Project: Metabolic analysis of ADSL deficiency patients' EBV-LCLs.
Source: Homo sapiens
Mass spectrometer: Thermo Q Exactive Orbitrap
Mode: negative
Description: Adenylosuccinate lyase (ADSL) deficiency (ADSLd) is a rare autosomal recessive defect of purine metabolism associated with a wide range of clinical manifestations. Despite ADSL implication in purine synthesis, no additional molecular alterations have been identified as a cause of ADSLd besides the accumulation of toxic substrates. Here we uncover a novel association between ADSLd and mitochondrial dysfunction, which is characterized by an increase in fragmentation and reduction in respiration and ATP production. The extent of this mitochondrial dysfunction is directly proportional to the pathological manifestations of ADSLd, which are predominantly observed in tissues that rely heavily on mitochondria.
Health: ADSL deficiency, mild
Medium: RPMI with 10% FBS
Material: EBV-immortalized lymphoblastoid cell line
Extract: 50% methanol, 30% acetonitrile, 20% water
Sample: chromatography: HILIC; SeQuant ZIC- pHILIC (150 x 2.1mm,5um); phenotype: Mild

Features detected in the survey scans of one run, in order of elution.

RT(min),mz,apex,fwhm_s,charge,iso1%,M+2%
16.33,98.025,3.7e5,9,1,6,-
16.39,94.993,5.0e5,6,-,-,-
16.41,115.040,3.9e5,5,-,-,-
16.43,80.917,3.2e5,10,-,-,-
16.46,125.900,1.0e5,8,-,-,-
16.50,73.030,3.9e5,10,-,-,-
16.50,114.056,3.5e5,36,-,-,-
16.50,142.051,2.0e5,18,-,-,-
16.52,94.993,5.2e5,9,-,-,-
16.54,100.041,1.9e5,13,-,-,-
16.54,125.900,1.2e5,10,-,-,-
16.54,219.186,8.7e4,13,-,-,-
16.56,105.936,5.0e5,15,-,-,-
16.58,96.977,2.2e5,22,-,-,-
16.58,114.938,6.2e4,166,-,-,-
16.65,73.030,3.7e5,5,-,-,-
16.65,76.970,2.0e5,23,-,-,-
16.67,115.040,4.0e5,85,-,-,-
16.69,101.024,3.5e5,37,-,-,-
16.69,123.946,1.6e5,10,-,-,-
16.69,134.895,6.0e4,11,-,-,-
16.73,94.993,5.3e5,10,-,-,-
16.73,105.936,4.9e5,6,-,-,-
16.73,143.916,3.2e5,127,-,-,-
16.73,137.036,7.5e4,323,-,-,-
16.75,73.030,3.6e5,14,-,-,-
16.75,125.900,1.2e5,10,-,-,-
16.79,153.092,6.0e4,269,-,-,-
16.84,105.936,4.9e5,14,-,-,-
16.84,114.056,3.4e5,45,-,-,-
16.88,98.025,3.2e5,14,-,-,-
16.88,80.917,3.0e5,5,-,-,-
16.92,125.900,1.3e5,19,-,-,-
16.92,222.765,4.9e4,28,-,-,-
16.94,74.994,1.7e5,272,-,-,-
16.94,83.036,8.2e4,271,-,-,-
16.96,219.164,9.3e4,75,-,-,-
16.98,94.993,6.1e5,15,-,-,-
17.01,288.887,7.0e4,71,-,-,-
17.03,80.917,2.9e5,11,-,-,-
17.03,76.970,2.1e5,41,-,-,-
17.03,118.009,4.9e4,104,-,-,-
17.05,146.966,4.0e5,122,-,-,-
17.05,72.009,5.2e4,48,-,-,-
17.07,73.030,4.0e5,13,-,-,-
17.07,219.186,8.2e4,36,-,-,-
17.09,96.977,2.4e5,27,-,-,-
17.11,94.993,6.0e5,10,-,-,-
17.11,98.025,3.4e5,28,1,6,-
17.13,105.936,4.7e5,10,-,-,-
17.15,80.917,2.8e5,5,-,-,-
17.18,93.019,9.0e4,57,-,-,-
17.20,125.900,1.0e5,8,-,-,-
17.22,95.980,3.0e5,22,-,-,-
17.22,219.187,9.2e4,20,-,-,-
17.22,320.875,5.4e4,30,-,-,-
17.24,73.030,3.6e5,8,-,-,-
17.24,80.917,3.0e5,6,-,-,-
17.24,219.144,5.2e4,6,-,-,-
17.28,96.977,2.0e5,19,-,-,-
17.30,123.946,1.6e5,17,-,-,-
17.34,80.917,2.8e5,14,-,-,-
17.34,122.968,2.3e5,163,-,-,-
17.34,125.900,1.2e5,18,-,-,-
17.39,91.040,3.1e5,204,-,-,-
17.39,142.051,2.0e5,52,-,-,-
17.39,115.004,6.6e4,25,-,-,-
17.41,78.919,2.7e5,41,-,-,-
17.43,101.024,3.4e5,28,-,-,-
17.45,73.030,3.7e5,6,-,-,-
17.45,143.916,2.1e5,34,-,-,-
17.47,138.020,6.7e5,13,-,-,-
17.47,122.968,2.3e5,5,-,-,-
17.47,125.900,1.2e5,18,-,-,-
17.49,219.186,7.9e4,14,-,-,-
17.49,308.883,5.3e4,25,-,-,-
17.54,120.972,1.7e5,122,-,-,-
17.54,172.970,8.1e4,131,-,-,-
17.56,122.994,5.7e4,22,-,-,-
17.58,76.970,1.9e5,8,-,-,-
17.62,80.917,2.4e5,22,-,-,-
17.62,134.961,2.1e5,265,-,-,-
17.62,500.816,7.4e4,71,-,-,-
17.64,129.092,5.4e5,127,-,-,-
17.64,73.030,4.1e5,19,-,-,-
17.66,95.980,2.9e5,34,-,-,-
17.66,219.187,9.3e4,24,-,-,-
17.68,80.012,4.8e5,85,-,-,-
17.73,125.900,1.1e5,6,-,-,-
17.75,142.051,2.0e5,20,-,-,-
17.77,96.977,2.1e5,127,-,-,-
17.79,606.781,5.6e4,18,-,-,-
17.79,341.869,5.1e4,72,-,-,-
17.81,105.936,5.6e5,38,-,-,-
17.81,107.934,3.0e5,84,-,-,-
17.81,125.900,1.4e5,9,-,-,-
17.81,450.842,8.5e4,13,-,-,-
17.83,76.970,1.9e5,25,-,-,-
17.83,130.964,6.4e4,35,-,-,-
17.83,376.865,6.3e4,15,-,-,-
17.83,662.773,5.5e4,5,-,-,-
17.85,556.806,5.5e4,19,-,-,-
17.85,523.820,5.4e4,10,-,-,-
17.87,169.850,4.8e5,174,-,-,-
17.87,101.981,1.1e5,46,-,-,-
17.87,503.824,6.2e4,23,-,-,-
17.92,100.975,9.3e4,9,-,-,-
17.92,200.933,7.4e4,14,-,-,-
17.92,160.849,6.5e4,19,-,-,-
17.92,100.004,6.0e4,14,-,-,-
17.92,178.975,5.8e4,9,-,-,-
17.92,158.976,5.2e4,13,-,-,-
17.94,125.900,1.5e5,7,-,-,-
17.94,134.986,1.3e5,21,-,-,-
17.94,126.905,1.1e5,5,-,-,-
17.94,206.047,8.9e4,37,-,-,-
17.96,172.024,6.8e4,7,-,-,-
17.96,844.725,6.3e4,15,-,-,-
17.96,71.983,5.4e4,25,-,-,-
17.98,114.056,3.1e5,188,-,-,-
17.98,134.973,9.8e4,24,-,-,-
17.98,180.952,8.1e4,41,-,-,-
17.98,306.898,7.4e4,30,-,-,-
17.98,352.895,6.3e4,18,-,-,-
18.00,200.957,1.8e5,26,-,-,-
18.00,771.743,1.3e5,15,-,-,-
18.00,228.964,9.4e4,18,-,-,-
18.00,88.049,7.9e4,333,-,-,-
18.00,232.925,7.5e4,24,-,-,-
18.02,100.975,2.9e5,8,-,-,-
18.02,162.938,2.2e5,14,-,-,-
18.02,180.958,2.0e5,30,-,-,-
18.02,142.051,1.8e5,9,-,-,-
18.02,140.966,1.8e5,35,-,-,-
18.02,228.897,1.3e5,11,-,-,-
18.02,654.787,1.1e5,14,-,-,-
18.02,258.909,1.0e5,10,-,-,-
18.02,187.098,1.0e5,9,-,-,-
18.02,621.815,8.9e4,11,-,-,-
18.02,184.942,8.8e4,16,-,-,-
18.04,328.880,4.1e5,19,-,-,-
18.04,100.982,2.7e5,16,-,-,-
18.04,100.997,2.2e5,14,-,-,-
18.04,431.869,2.1e5,14,-,-,-
18.04,184.959,1.2e5,9,-,-,-
18.04,228.968,1.1e5,14,-,-,-
18.04,372.894,6.0e4,16,-,-,-
18.06,158.944,3.6e5,27,-,-,-
18.06,462.869,3.1e5,13,-,-,-
18.06,389.878,2.9e5,11,-,-,-
18.06,246.930,1.9e5,23,-,-,-
18.06,266.929,1.6e5,16,-,-,-
18.06,164.978,1.5e5,10,-,-,-
18.06,162.951,1.3e5,11,-,-,-
18.06,124.972,1.3e5,19,-,-,-
18.06,674.799,5.4e4,10,-,-,-
18.06,332.901,5.4e4,15,-,-,-
18.06,169.968,5.1e4,10,-,-,-
18.06,286.923,4.9e4,18,-,-,-
18.08,718.762,5.1e5,10,-,-,-
18.08,277.925,4.7e5,10,-,-,-
18.08,145.983,3.9e5,16,-,-,-
18.08,348.388,3.8e5,13,2,54,-
18.08,253.927,3.7e5,10,-,-,-
18.08,293.920,3.7e5,10,-,-,-
18.08,343.897,3.6e5,10,-,-,-
18.08,98.025,3.6e5,110,-,-,-
18.08,559.815,3.2e5,13,-,-,-
18.08,165.973,2.6e5,14,-,-,-
18.08,264.908,2.5e5,19,-,-,-
18.08,652.790,2.3e5,10,-,-,-
18.08,568.834,2.3e5,13,-,-,-
18.08,685.776,2.2e5,10,-,-,-
18.08,401.370,2.2e5,13,-,-,-
18.08,124.983,2.1e5,10,-,-,-
18.08,227.948,2.1e5,9,-,-,-
18.08,364.874,2.0e5,15,-,-,-
18.08,82.974,1.7e5,6,-,-,-
18.08,397.860,1.7e5,9,-,-,-
18.08,376.907,1.7e5,11,-,-,-
18.08,99.006,1.4e5,16,-,-,-
18.08,180.926,1.3e5,18,-,-,-
18.08,290.933,1.3e5,8,-,-,-
18.08,791.741,1.2e5,10,-,-,-
18.08,420.878,1.1e5,6,-,-,-
18.08,417.856,1.1e5,6,-,-,-
18.08,199.955,1.1e5,11,-,-,-
18.08,758.754,1.0e5,10,-,-,-
18.08,537.834,1.0e5,8,-,-,-
18.08,696.780,1.0e5,11,-,-,-
18.08,211.953,9.8e4,11,-,-,-
18.08,180.971,6.0e4,8,-,-,-
18.08,802.745,5.8e4,19,-,-,-
18.08,81.991,5.2e4,11,-,-,-
18.08,158.989,5.1e4,13,-,-,-
18.10,250.940,6.4e5,15,-,-,-
18.10,187.955,5.5e5,14,-,-,-
18.10,362.892,4.9e5,11,-,-,-
18.10,314.900,4.0e5,13,-,-,-
18.10,204.971,3.8e5,15,-,-,-
